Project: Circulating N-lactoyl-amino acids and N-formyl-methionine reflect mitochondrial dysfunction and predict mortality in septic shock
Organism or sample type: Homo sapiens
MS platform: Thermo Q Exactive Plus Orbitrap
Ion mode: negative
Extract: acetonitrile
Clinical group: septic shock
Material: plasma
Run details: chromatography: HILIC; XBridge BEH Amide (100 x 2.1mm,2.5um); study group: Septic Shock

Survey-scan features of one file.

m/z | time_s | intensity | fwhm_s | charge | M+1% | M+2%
85.029 | 140 | 1.9e5 | 12 | - | - | -
78.818 | 140 | 1.9e5 | 5 | - | - | -
125.047 | 140 | 1.4e5 | 12 | - | - | -
485.240 | 140 | 1.3e5 | 11 | - | - | -
480.310 | 140 | 1.2e5 | 17 | - | - | -
121.259 | 140 | 8.7e4 | 28 | - | - | -
131.075 | 140 | 6.9e4 | 16 | - | - | -
267.124 | 141 | 1.1e6 | 31 | - | - | -
554.346 | 141 | 6.3e5 | 26 | 1 | 32 | -
663.223 | 141 | 4.6e5 | 18 | 1 | 32 | -
578.346 | 141 | 3.1e5 | 26 | - | - | -
593.246 | 141 | 2.0e5 | 14 | 1 | 55 | -
439.181 | 141 | 1.8e5 | 32 | - | - | -
91.055 | 141 | 1.1e5 | 16 | - | - | -
578.247 | 141 | 1.1e5 | 36 | - | - | -
501.282 | 141 | 8.4e4 | 10 | - | - | -
80.372 | 141 | 8.0e4 | 13 | - | - | -
199.109 | 142 | 2.9e5 | 12 | - | - | -
524.278 | 142 | 1.9e5 | 22 | 1 | 41 | -
164.989 | 142 | 9.0e4 | 10 | - | - | -
175.059 | 142 | 7.4e4 | 11 | - | - | -
128.043 | 142 | 7.3e4 | 16 | - | - | -
107.050 | 143 | 9.5e5 | 16 | - | - | -
239.079 | 143 | 7.0e5 | 13 | 1 | 10 | 24
130.066 | 143 | 3.6e5 | 19 | - | - | -
259.130 | 143 | 1.1e5 | 12 | - | - | -
477.174 | 143 | 9.0e4 | 6 | - | - | -
183.027 | 143 | 7.0e4 | 12 | - | - | -
500.279 | 144 | 2.5e5 | 21 | - | - | -
725.330 | 144 | 2.0e5 | 19 | - | - | -
551.236 | 144 | 1.5e5 | 17 | - | - | -
157.062 | 144 | 1.3e5 | 11 | - | - | -
149.047 | 144 | 5.4e4 | 8 | - | - | -
102.056 | 144 | 4.4e4 | 6 | - | - | -
174.056 | 146 | 6.2e5 | 19 | - | - | -
478.294 | 146 | 2.6e5 | 16 | - | - | -
181.054 | 146 | 2.2e5 | 10 | - | - | -
143.046 | 146 | 1.6e5 | 13 | - | - | -
745.308 | 146 | 1.4e5 | 11 | 1 | 54 | -
160.040 | 146 | 5.9e4 | 6 | - | - | -
